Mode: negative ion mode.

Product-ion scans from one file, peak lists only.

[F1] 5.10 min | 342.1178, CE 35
> 95.0244 8;
> 113.0366 100;
> 114.0400 4;
> 124.0536 8;
> 166.0683 55;
> 167.0716 3;
> 175.0429 58;
> 223.0144 3;
> 243.8692 73;
> 244.8683 7;
> 261.8589 7;
> 262.8580 8;
> 298.8549 3;
> 324.1040 4

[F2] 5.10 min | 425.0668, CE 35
> 230.0125 100;
> 231.0161 7;
> 274.8621 3;
> 305.0817 4;
> 344.9243 8;
> 345.8068 3;
> 345.9319 12;
> 357.9593 3;
> 362.7694 4;
> 378.7619 4;
> 380.8915 4;
> 381.0075 3;
> 382.0217 3;
> 406.8911 4

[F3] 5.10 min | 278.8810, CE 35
> 232.8972 100

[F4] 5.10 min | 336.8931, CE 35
> 216.9011 100

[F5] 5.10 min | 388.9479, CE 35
> 198.8983 3;
> 232.8741 1;
> 243.0178 1;
> 247.8386 28;
> 268.8331 5;
> 268.9969 100;
> 270.0004 6;
> 308.7993 7;
> 308.9892 3;
> 327.8236 2

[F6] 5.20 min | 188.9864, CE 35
> 74.0235 7;
> 80.9687 12;
> 96.9583 10;
> 106.9788 19;
> 110.0306 69;
> 116.0329 42;
> 125.0219 30;
> 127.0738 100;
> 129.0168 6;
> 129.0530 45;
> 138.9676 29;
> 160.8890 9;
> 161.8904 6;
> 171.0621 89

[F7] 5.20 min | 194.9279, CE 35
> 96.8622 100;
> 176.9102 2

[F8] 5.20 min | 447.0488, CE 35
> 150.0557 5;
> 230.0125 100;
> 231.0160 6;
> 247.9844 3;
> 251.9946 28;
> 252.8422 2;
> 252.9981 2;
> 253.1191 1;
> 270.0439 2;
> 294.9738 1;
> 296.9590 1;
> 317.9726 1;
> 349.0535 2;
> 367.7879 3

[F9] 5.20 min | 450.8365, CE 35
> 330.8096 100;
> 331.7847 1;
> 352.8063 31

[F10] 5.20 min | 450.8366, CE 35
> 330.7660 100;
> 331.7713 1;
> 352.7792 30;
> 370.6566 1;
> 432.0819 2;
> 432.9649 1

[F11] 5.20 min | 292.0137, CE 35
> 96.9598 100;
> 152.9170 2;
> 163.0428 2;
> 194.0455 5;
> 211.0608 6;
> 213.0764 14;
> 229.0172 5;
> 229.9759 2;
> 235.1061 6;
> 245.8591 4;
> 247.1062 8;
> 247.9883 2;
> 248.9706 4;
> 263.8696 20

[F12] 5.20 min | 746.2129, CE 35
> 269.0892 3;
> 378.1431 2;
> 476.1183 22;
> 477.1220 2;
> 645.6948 2;
> 647.6916 14;
> 648.2337 100;
> 648.7029 23;
> 649.2374 19
